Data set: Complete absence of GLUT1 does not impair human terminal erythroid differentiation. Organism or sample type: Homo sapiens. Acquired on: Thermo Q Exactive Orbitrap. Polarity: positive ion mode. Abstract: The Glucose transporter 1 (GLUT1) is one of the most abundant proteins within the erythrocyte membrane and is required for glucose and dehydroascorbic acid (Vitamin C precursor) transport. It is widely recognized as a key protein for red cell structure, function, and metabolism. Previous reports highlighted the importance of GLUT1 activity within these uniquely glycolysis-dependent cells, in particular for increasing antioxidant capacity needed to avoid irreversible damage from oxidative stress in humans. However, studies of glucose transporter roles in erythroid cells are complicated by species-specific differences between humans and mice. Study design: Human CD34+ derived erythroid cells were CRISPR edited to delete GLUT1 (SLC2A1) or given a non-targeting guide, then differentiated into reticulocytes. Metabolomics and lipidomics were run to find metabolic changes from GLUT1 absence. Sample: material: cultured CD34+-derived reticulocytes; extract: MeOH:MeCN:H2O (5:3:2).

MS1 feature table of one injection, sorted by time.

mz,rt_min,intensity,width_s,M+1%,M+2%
619.309,2.84,2.7e4,8,31,-
663.335,2.84,1.3e4,8,-,-
131.534,2.84,1.1e4,32,-,-
385.292,2.84,8.5e3,9,-,-
808.073,2.84,5.9e3,6,-,-
452.394,2.84,1.5e5,4,25,-
457.349,2.84,7.1e4,4,26,-
429.318,2.84,3.0e4,9,23,-
368.425,2.84,2.8e4,15,-,-
468.389,2.84,2.3e4,12,26,-
501.376,2.84,2.1e4,4,-,-
575.283,2.84,2.1e4,9,34,-
531.257,2.84,1.8e4,8,-,-
517.370,2.84,1.4e4,9,-,-
140.951,2.84,1.1e4,33,-,-
407.755,2.84,1.0e4,33,-,-
592.372,2.84,9.7e3,5,-,-
545.401,2.84,7.2e3,3,-,-
195.993,2.84,7.2e3,14,-,-
636.398,2.84,6.9e3,5,-,-
839.633,2.84,6.7e3,6,-,-
707.361,2.84,6.4e3,5,-,-
232.896,2.84,6.3e3,13,-,-
419.755,2.84,6.2e3,3,-,-
408.368,2.85,1.6e5,5,26,-
413.323,2.85,5.9e4,5,31,-
391.341,2.85,4.2e4,5,24,-
195.123,2.85,2.8e4,5,-,-
109.023,2.85,2.7e4,29,-,-
473.344,2.85,2.1e4,9,-,-
672.524,2.85,1.3e4,3,-,-
597.327,2.85,8.9e3,6,-,-
103.132,2.85,7.2e3,22,-,-
113.017,2.85,7.0e3,6,-,-
181.014,2.85,5.1e3,4,-,-
556.441,2.86,1.0e4,10,-,-
429.240,2.86,5.9e3,15,-,-
364.341,2.87,8.6e4,5,27,-
369.297,2.87,8.0e4,5,20,-
151.096,2.87,6.1e4,5,-,-
325.271,2.87,4.5e4,5,-,-
347.315,2.87,3.8e4,5,19,-
376.318,2.87,2.6e4,2,-,-
354.336,2.87,2.3e4,2,-,-
392.373,2.87,1.6e4,4,-,-
90.508,2.87,1.2e4,50,-,-
548.346,2.87,9.4e3,5,-,-
348.347,2.87,9.1e3,3,-,-
641.353,2.87,8.3e3,6,-,-
111.522,2.87,8.1e3,17,-,-
138.906,2.87,7.8e3,10,-,-
115.574,2.87,7.6e3,5,-,-
784.075,2.87,7.3e3,6,-,-
629.194,2.87,7.0e3,12,-,-
600.467,2.87,6.2e3,8,-,-
399.308,2.87,6.0e3,8,-,-
157.083,2.87,5.8e3,6,-,-
411.093,2.87,5.3e3,9,-,-
123.079,2.88,5.8e4,3,-,-
82.053,2.88,4.6e4,3,-,-
107.071,2.88,2.1e4,5,-,-
512.415,2.88,1.6e4,13,35,-
642.209,2.88,1.5e4,3,-,-
303.289,2.88,8.4e3,4,-,-
771.067,2.88,7.0e3,4,-,-
410.374,2.88,6.8e3,3,-,-
790.247,2.89,2.0e4,8,70,70
339.157,2.90,1.4e4,10,-,-
355.331,2.90,1.9e5,3,26,-
377.313,2.90,1.6e5,3,24,-
400.389,2.90,2.3e4,3,-,-
270.279,2.90,1.7e4,3,-,-
110.522,2.91,3.3e4,8,-,-
393.347,2.91,2.3e4,3,-,-
630.191,2.91,5.2e3,3,-,-
85.077,2.92,2.4e5,5,-,-
87.092,2.92,7.9e4,5,-,-
520.339,2.92,6.8e4,7,32,-
110.072,2.92,4.9e4,5,-,-
97.077,2.92,4.7e4,5,-,-
70.066,2.92,3.1e4,5,-,-
200.995,2.92,2.7e4,34,-,-
114.092,2.92,1.5e4,85,-,-
822.540,2.92,1.4e4,45,-,-
131.930,2.92,1.4e4,34,-,-
141.085,2.92,1.4e4,5,-,-
101.108,2.92,1.1e4,6,-,-
108.056,2.92,1.0e4,5,-,-
186.981,2.92,9.0e3,30,-,-
77.999,2.92,8.7e3,20,-,-
129.102,2.92,7.6e3,3,-,-
99.056,2.93,2.3e5,5,-,-
100.064,2.93,2.2e5,6,-,-
72.069,2.93,1.4e5,5,-,-
98.072,2.93,6.9e4,5,-,-
95.061,2.93,4.5e4,4,-,-
131.118,2.93,4.1e4,92,-,-
862.624,2.93,4.0e4,4,53,-
408.308,2.93,3.6e4,2,-,-
228.196,2.93,3.5e4,2,-,-
96.056,2.93,3.2e4,4,-,-
884.606,2.93,3.1e4,4,53,-
542.321,2.93,2.9e4,8,37,-
226.180,2.93,2.5e4,2,-,-
120.056,2.93,2.3e4,4,-,-
244.190,2.93,2.1e4,2,-,-
96.069,2.93,2.1e4,4,-,-
357.147,2.93,1.5e4,20,-,-
107.061,2.93,1.4e4,7,-,-
134.071,2.93,1.1e4,4,-,-
197.103,2.93,9.8e3,5,-,-
84.045,2.93,9.7e3,6,-,-
128.951,2.93,9.5e3,31,-,-
165.077,2.93,9.0e3,5,-,-
84.056,2.93,8.1e3,6,-,-
175.098,2.93,7.7e3,4,-,-
686.179,2.93,7.3e3,4,-,-
304.894,2.93,6.1e3,9,-,-
159.969,2.94,2.0e4,36,-,-
744.167,2.94,1.1e4,2,-,-
612.162,2.94,7.8e3,6,-,-
98.513,2.95,1.3e5,42,-,-
154.990,2.95,6.6e4,40,-,-
205.017,2.95,3.9e4,40,-,-
172.956,2.95,3.9e4,35,-,-
141.959,2.95,3.8e4,44,-,-
122.964,2.95,1.5e4,33,-,-
142.111,2.95,1.5e4,100,-,-
174.953,2.95,1.3e4,31,-,-
165.991,2.95,9.7e3,30,-,-
207.017,2.95,7.7e3,38,-,-
196.017,2.95,6.7e3,8,-,-
820.579,2.95,5.4e3,4,-,-
163.990,2.96,6.3e4,39,-,-
113.964,2.96,5.8e4,42,-,-
790.571,2.96,2.8e4,11,56,-
699.806,2.96,2.3e4,2,81,-
714.816,2.96,1.8e4,2,-,-
99.014,2.96,1.2e4,16,-,-
835.601,2.96,1.1e4,61,-,-
537.339,2.96,9.7e3,3,-,-
629.195,2.96,7.6e3,2,-,-
68.994,2.96,7.4e3,22,-,-
824.645,2.96,5.9e3,5,-,-
806.566,2.97,1.8e5,39,50,-
816.587,2.97,7.9e4,7,54,-
832.582,2.97,7.8e4,48,-,-
769.591,2.97,3.8e4,41,-,-
760.199,2.97,3.0e4,5,72,51
754.534,2.97,2.4e4,8,53,-
844.617,2.97,1.3e4,29,56,-
100.059,2.97,9.4e3,6,-,-
608.391,2.97,7.7e3,3,-,-
703.213,2.97,6.8e3,10,-,-
685.131,2.97,2.3e4,2,95,-
303.289,2.97,1.6e4,2,-,-
512.466,2.97,1.1e4,8,-,-
369.347,2.98,8.4e4,3,23,-
391.329,2.98,5.2e4,3,24,-
670.456,2.98,1.9e4,2,113,-
138.995,2.99,2.5e4,40,-,-
656.115,2.99,1.9e4,2,-,-
182.985,3.00,7.5e4,43,-,-
157.083,3.00,6.9e3,4,-,-
97.969,3.00,5.3e3,3,-,-
328.320,3.01,5.0e4,2,-,-
641.105,3.01,2.4e4,2,75,-
626.429,3.01,1.6e4,3,122,-
628.081,3.01,1.3e4,2,-,-
213.146,3.01,6.5e3,13,-,-
87.092,3.02,1.1e5,9,-,-
338.341,3.02,1.9e4,5,-,-
170.154,3.02,7.5e3,36,-,-
137.107,3.02,6.8e3,3,-,-
611.753,3.03,2.6e4,2,88,-
406.328,3.03,1.9e4,4,-,-
384.347,3.03,1.4e4,3,-,-
112.095,3.03,7.4e3,7,-,-
355.282,3.03,7.4e3,7,-,-
139.098,3.03,6.8e3,9,-,-
139.123,3.03,6.7e3,5,-,-
123.079,3.03,7.9e4,6,-,-
82.053,3.03,5.5e4,6,-,-
409.331,3.03,4.4e4,2,-,-
395.315,3.03,3.0e4,3,-,-
281.051,3.03,3.0e4,8,-,-
431.312,3.03,2.3e4,2,-,-
597.413,3.03,1.4e4,2,-,-
415.036,3.03,1.2e4,5,-,-
299.061,3.03,9.3e3,7,-,-
557.094,3.04,6.7e4,6,45,37
541.120,3.04,3.5e4,5,40,28
519.138,3.04,1.7e4,5,-,-
602.343,3.04,1.2e4,5,-,-
521.140,3.04,9.5e3,4,-,-
213.983,3.04,9.4e3,26,-,-
503.107,3.04,9.4e3,6,-,-
383.183,3.04,8.8e3,8,-,-
716.229,3.04,8.5e3,3,-,-
113.116,3.04,7.7e3,52,-,-
